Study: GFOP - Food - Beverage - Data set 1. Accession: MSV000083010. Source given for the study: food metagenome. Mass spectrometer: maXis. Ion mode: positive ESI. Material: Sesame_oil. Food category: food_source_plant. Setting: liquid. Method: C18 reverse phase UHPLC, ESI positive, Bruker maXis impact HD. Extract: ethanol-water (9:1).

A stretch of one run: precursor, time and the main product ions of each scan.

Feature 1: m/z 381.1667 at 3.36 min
{"productMz": [173.1075,201.1033,202.1068,203.1132,211.1424,219.1130,285.1128,303.1228,313.1079,331.1160],
 "h": [0.11,1.00,0.17,0.02,0.05,0.07,0.04,0.04,0.04,0.08]}

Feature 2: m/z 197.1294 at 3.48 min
{"productMz": [105.0698,110.0751,123.0448,125.0741,127.0900,138.0671,139.0722,149.1089,154.0655,156.0703,169.0791,169.1339,170.0810,181.0782,182.0839,195.0882],
 "h": [0.05,0.15,0.15,0.05,0.04,1.00,0.09,0.14,0.06,0.08,0.12,0.06,0.05,0.06,0.06,0.25]}

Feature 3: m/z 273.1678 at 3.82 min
{"productMz": [131.0550,133.0740,135.0893,147.0767,151.1157,155.0647,161.0717,163.1251,165.0556,172.0792,173.0735,184.0782,213.0629,218.1512,219.1537,231.1163,271.1154,271.1520,273.1674],
 "h": [0.05,0.04,0.04,0.05,0.05,0.04,0.05,0.05,0.11,0.04,0.04,0.04,0.04,0.05,0.05,0.04,0.07,0.10,1.00]}

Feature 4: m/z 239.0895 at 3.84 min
{"productMz": [131.0030,144.0820,149.0999,152.1046,159.0922,161.1085,163.1255,165.0518,169.0768,173.1077,180.1048,183.0932,184.0974,197.1302,198.0795,221.1108,224.0976,237.1044],
 "h": [0.04,0.06,0.03,0.04,0.05,0.04,0.03,0.03,0.06,0.05,0.03,1.00,0.11,0.05,0.04,0.04,0.03,0.07]}

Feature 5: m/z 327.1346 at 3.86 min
{"productMz": [95.0619,96.0647,115.0515,135.0446,136.0475,297.1265,327.1349],
 "h": [0.34,0.03,0.02,1.00,0.09,0.04,0.45]}

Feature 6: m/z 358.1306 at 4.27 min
{"productMz": [115.0589,123.0917,135.0451,136.0493,137.0607,151.0406,155.1163,203.0741,258.1725,340.1744,342.1695,356.1679],
 "h": [0.04,0.04,1.00,0.09,0.11,0.07,0.06,0.06,0.04,0.04,0.05,0.10]}

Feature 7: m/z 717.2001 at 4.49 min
{"productMz": [85.0312,127.0408,135.0445,136.0476,137.0609,145.0517,151.0385,173.0599,174.0592,185.0608,187.0765,203.0699,204.0742,215.0711,219.0231,233.0814,234.0885,305.0820,325.0946,337.1067,343.1165,347.0947,348.0992,349.1079,353.0999,355.1157,367.0844,383.1723,389.1038,392.0886,397.1288,485.1284,487.1432,488.1510,537.1548,717.1988],
 "h": [0.01,0.01,0.08,0.02,0.02,0.01,0.01,0.03,0.01,0.02,0.02,0.06,0.02,0.03,0.01,0.03,0.02,0.01,0.01,0.01,0.01,0.07,0.01,0.01,0.01,0.01,0.05,0.01,0.01,0.01,0.01,0.06,0.09,0.02,0.01,1.00]}

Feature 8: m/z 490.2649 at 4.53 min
{"productMz": [135.0472,137.0637,194.0889,307.1773,490.2654],
 "h": [0.06,0.04,0.10,0.19,1.00]}

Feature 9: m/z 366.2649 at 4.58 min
{"productMz": [133.0763,135.0449,137.1108,144.0097,151.0391,163.1306,168.0503,173.0611,176.1443,246.2242,274.2183,275.2205,276.2229,292.1369,292.2285,293.2346,318.2428,328.2239,334.1058,346.2386,347.2412,364.1271,364.1630,364.2470,366.2646],
 "h": [0.01,0.04,0.01,0.02,0.02,0.02,0.01,0.02,0.02,0.09,0.50,0.09,0.01,0.02,0.13,0.03,0.02,0.02,0.02,0.12,0.03,0.02,0.02,0.16,1.00]}

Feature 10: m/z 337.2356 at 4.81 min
{"productMz": [126.0568,131.0483,135.0436,151.0392,179.1119,180.1190,187.0759,193.1342,290.1294,305.0851,335.1797,337.2357],
 "h": [0.02,0.02,0.10,0.04,0.02,0.02,0.02,0.02,0.02,0.02,0.04,1.00]}

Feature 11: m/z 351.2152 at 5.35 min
{"productMz": [91.0611,120.0768,135.0442,137.0568,143.0514,163.0871,209.0768,231.0674,305.0809,310.1231,349.0999,349.2042,351.2154],
 "h": [0.04,0.07,0.10,0.05,0.04,0.05,0.04,0.08,0.05,0.04,0.04,0.11,1.00]}

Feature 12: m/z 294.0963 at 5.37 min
{"productMz": [81.0706,118.0634,130.0668,135.0283,143.0740,144.0718,146.0594,147.1174,154.0649,155.0758,167.0690,168.0820,177.1395,242.0951,243.1055,244.1116,245.1208,246.1222,248.1269,249.0735,276.0852,277.0884,278.0878],
 "h": [0.03,0.07,0.08,0.03,0.10,0.03,0.06,0.05,0.04,0.03,0.05,0.07,0.03,0.05,0.15,1.00,0.34,0.06,0.04,0.03,0.12,0.05,0.05]}

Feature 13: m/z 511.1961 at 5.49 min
{"productMz": [137.0603,151.0402,152.0426,159.0815,174.0688,175.0762,189.0917,190.0967,191.1064,201.0915,219.1026,220.1063,325.1452],
 "h": [0.09,0.46,0.04,0.04,0.04,0.03,0.20,0.03,0.03,0.09,1.00,0.15,0.03]}

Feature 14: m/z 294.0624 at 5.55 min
{"productMz": [102.9687,109.0987,131.0880,133.0603,133.1031,137.0619,143.9941,144.9987,145.1071,145.9914,151.1145,153.1024,181.0984,181.1327,244.1122,277.2193,278.1678,294.0668],
 "h": [0.20,0.04,0.04,0.05,0.05,0.11,1.00,0.06,0.04,0.08,0.07,0.04,0.04,0.05,0.04,0.07,0.04,0.06]}

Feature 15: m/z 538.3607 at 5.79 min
{"productMz": [70.0677,145.0307,170.1176,177.0560,183.1504,184.0744,198.1163,211.1465,219.1037,267.1721,295.1662,296.1691,297.1738,380.2550,408.2502,409.2526],
 "h": [0.08,0.03,0.05,0.11,0.06,0.03,0.02,0.03,0.05,0.03,1.00,0.20,0.03,0.04,0.12,0.03]}

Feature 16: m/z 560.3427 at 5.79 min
{"productMz": [266.1828,363.2382,364.2413,402.2362,403.2419,476.3214,515.3198,560.3423],
 "h": [0.01,0.18,0.04,0.02,0.01,0.01,0.01,1.00]}

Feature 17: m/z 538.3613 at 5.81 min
{"productMz": [70.0670,104.1091,137.0594,158.0609,170.1191,177.0569,183.1474,184.0741,198.1123,204.1404,211.1453,219.1042,267.1700,295.1672,296.1676,297.1728,380.2549,408.2481],
 "h": [0.14,0.03,0.05,0.02,0.06,0.05,0.05,0.12,0.02,0.02,0.05,0.03,0.03,1.00,0.19,0.02,0.04,0.08]}

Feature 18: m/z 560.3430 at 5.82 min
{"productMz": [135.0431,137.0600,195.0902,335.2210,363.2372,364.2401,382.0789,397.1017,402.2434,403.2366,476.3164,515.3278,557.3100,558.2953,560.3430],
 "h": [0.02,0.02,0.01,0.01,0.19,0.03,0.01,0.02,0.02,0.01,0.01,0.01,0.02,0.02,1.00]}

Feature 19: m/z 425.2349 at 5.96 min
{"productMz": [107.0879,135.0440,135.1196,147.1186,149.1306,159.1188,173.1357,195.1381,287.1206,349.1613,367.1837,375.2506,377.2660,378.2679,407.2216,408.2281,425.2320],
 "h": [0.03,0.06,0.04,0.04,0.03,0.03,0.03,0.03,0.04,0.03,0.07,0.04,0.11,0.04,0.09,0.05,1.00]}

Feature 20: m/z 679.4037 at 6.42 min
{"productMz": [303.2311,304.2341,333.1863,351.1975,352.2004,353.2126,354.2162],
 "h": [0.17,0.03,0.03,1.00,0.19,0.67,0.09]}

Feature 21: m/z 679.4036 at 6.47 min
{"productMz": [303.2301,351.1972,352.2003,353.2120,354.2152],
 "h": [0.09,1.00,0.20,0.46,0.07]}

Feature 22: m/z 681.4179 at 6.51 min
{"productMz": [303.2310,304.2632,335.2068,351.1971,352.2019,353.2131,354.2170,355.2126,387.1962],
 "h": [0.03,0.03,0.04,0.43,0.08,1.00,0.18,0.06,0.03]}

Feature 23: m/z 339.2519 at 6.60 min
{"productMz": [119.0860,135.0437,337.2020,337.2370,339.2528],
 "h": [0.05,0.06,0.07,0.07,1.00]}

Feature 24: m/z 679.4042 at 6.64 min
{"productMz": [245.2235,302.2303,303.2308,304.2318,333.2048,334.2058,335.2180,336.2302,337.2076,337.2817,349.1659,351.1974,352.2002,353.1949,365.2302,367.1827,367.2301,368.1867,368.2317,369.1913,371.2168,373.2285,385.1920,403.1871,677.3766],
 "h": [0.03,0.03,0.84,0.22,0.27,0.11,0.08,0.03,0.04,0.03,0.02,1.00,0.19,0.08,0.02,0.13,0.42,0.03,0.08,0.05,0.03,0.02,0.03,0.05,0.03]}

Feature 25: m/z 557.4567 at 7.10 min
{"productMz": [95.0872,119.0867,123.1180,131.0864,133.0991,135.1173,145.1031,147.1170,149.1331,161.1323,175.1476,184.0712,185.1388,199.1477,201.1622,211.1499,217.1940,231.2097,245.2270,247.1634,277.2159,279.2324,289.2198,303.2321,315.2335,317.2471,331.2685,401.3394,415.3699,459.3513,521.4441,522.4515,539.4420,540.4472,555.3494,557.4595],
 "h": [0.11,0.09,0.05,0.07,0.06,0.06,0.07,0.05,0.08,0.14,0.07,0.08,0.05,0.05,0.08,0.08,0.05,0.07,0.11,0.06,0.05,0.11,0.06,0.12,0.06,0.06,0.08,0.09,0.06,0.06,0.11,0.05,0.14,0.06,0.07,1.00]}

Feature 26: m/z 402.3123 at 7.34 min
{"productMz": [81.0470,122.0721,123.0741,140.0833,141.0860,283.2649,387.3013,402.3118],
 "h": [0.27,0.48,0.05,0.18,0.04,0.03,0.03,1.00]}

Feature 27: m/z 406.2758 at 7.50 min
{"productMz": [108.0455,126.0575,136.0735,149.0483,150.0907,164.1078,192.1371,205.1425,218.1562,223.0629,225.0410,232.1676,258.1862,286.2154,315.2542,322.3117,342.2774,343.2804,391.2522,404.3593,406.2746],
 "h": [0.03,0.02,0.04,0.02,0.02,0.02,0.06,0.03,0.02,0.03,0.04,0.02,0.04,0.03,0.04,0.03,0.46,0.07,0.08,0.02,1.00]}

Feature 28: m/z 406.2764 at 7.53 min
{"productMz": [119.0831,135.0937,136.0757,185.1374,192.1356,223.0660,225.0454,258.1818,308.2945,315.2552,322.3115,342.2788,343.2824,403.3402,406.2763],
 "h": [0.06,0.07,0.12,0.05,0.08,0.07,0.10,0.06,0.06,0.08,0.08,0.53,0.19,0.07,1.00]}

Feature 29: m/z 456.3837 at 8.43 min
{"productMz": [81.0729,95.0866,97.1011,109.1027,133.0997,135.1157,137.1302,147.1194,150.1291,176.1454,307.2651,308.2679,309.2730,331.2167,453.3381,454.3551,456.3872],
 "h": [0.04,0.14,0.03,0.04,0.03,0.03,0.03,0.05,0.04,0.03,1.00,0.24,0.04,0.09,0.04,0.03,0.35]}

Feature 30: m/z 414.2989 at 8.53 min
{"productMz": [309.2823,414.2988],
 "h": [0.01,1.00]}

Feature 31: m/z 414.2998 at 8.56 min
{"productMz": [123.1194,184.0731,412.2914,412.3353,414.3005],
 "h": [0.17,0.22,0.18,0.18,1.00]}

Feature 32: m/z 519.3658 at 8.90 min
{"productMz": [184.0703,200.0742,237.1615,239.1212,254.1398,309.2754,516.4119,516.4412,517.3185,517.3726,517.4340,519.3644],
 "h": [0.03,0.03,0.04,0.05,0.04,0.03,0.03,0.04,0.04,0.05,0.04,1.00]}

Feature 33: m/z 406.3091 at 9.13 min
{"productMz": [98.0978,128.1078,133.0771,151.0867,152.0894,184.0733,404.3099,406.3090],
 "h": [0.04,0.03,0.07,0.14,0.04,0.06,0.07,1.00]}

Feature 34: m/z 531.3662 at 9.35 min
{"productMz": [529.4078,531.3665],
 "h": [0.04,1.00]}

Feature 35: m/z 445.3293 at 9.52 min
{"productMz": [93.0713,105.0679,120.0832,122.0984,148.0784,162.0888,163.0933,165.1003,167.0856,180.1049,184.0483,386.3450,387.3416,400.3660,428.3506,429.3566,442.2836,442.3641,443.3265,445.3292],
 "h": [0.03,0.04,0.20,0.06,0.03,0.03,0.03,0.04,0.03,0.12,0.03,0.15,0.03,0.03,0.28,0.08,0.03,0.03,0.04,1.00]}

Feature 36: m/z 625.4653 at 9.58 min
{"productMz": [393.9725,475.9937,477.9883,540.0068,558.0162,622.0286,623.0316],
 "h": [0.02,0.02,0.04,0.11,0.04,1.00,0.23]}

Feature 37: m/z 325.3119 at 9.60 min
{"productMz": [256.2599,306.3157],
 "h": [0.33,1.00]}

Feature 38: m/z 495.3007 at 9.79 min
{"productMz": [493.3714,495.3001],
 "h": [0.01,1.00]}

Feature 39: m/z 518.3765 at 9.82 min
{"productMz": [305.1316,306.1383,361.1954,362.1961,417.2560,418.2580,473.3210,474.3214,516.3718,516.4763,518.3829],
 "h": [0.33,0.07,1.00,0.21,0.32,0.17,0.16,0.12,0.11,0.11,0.05]}

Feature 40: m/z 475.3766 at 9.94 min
{"productMz": [163.1239,164.1243,165.0943,167.0745,191.1176,208.1790,472.3709,472.4249,473.3099,473.4240,475.3763],
 "h": [0.29,0.06,0.03,0.02,0.02,0.07,0.03,0.11,0.04,0.09,1.00]}
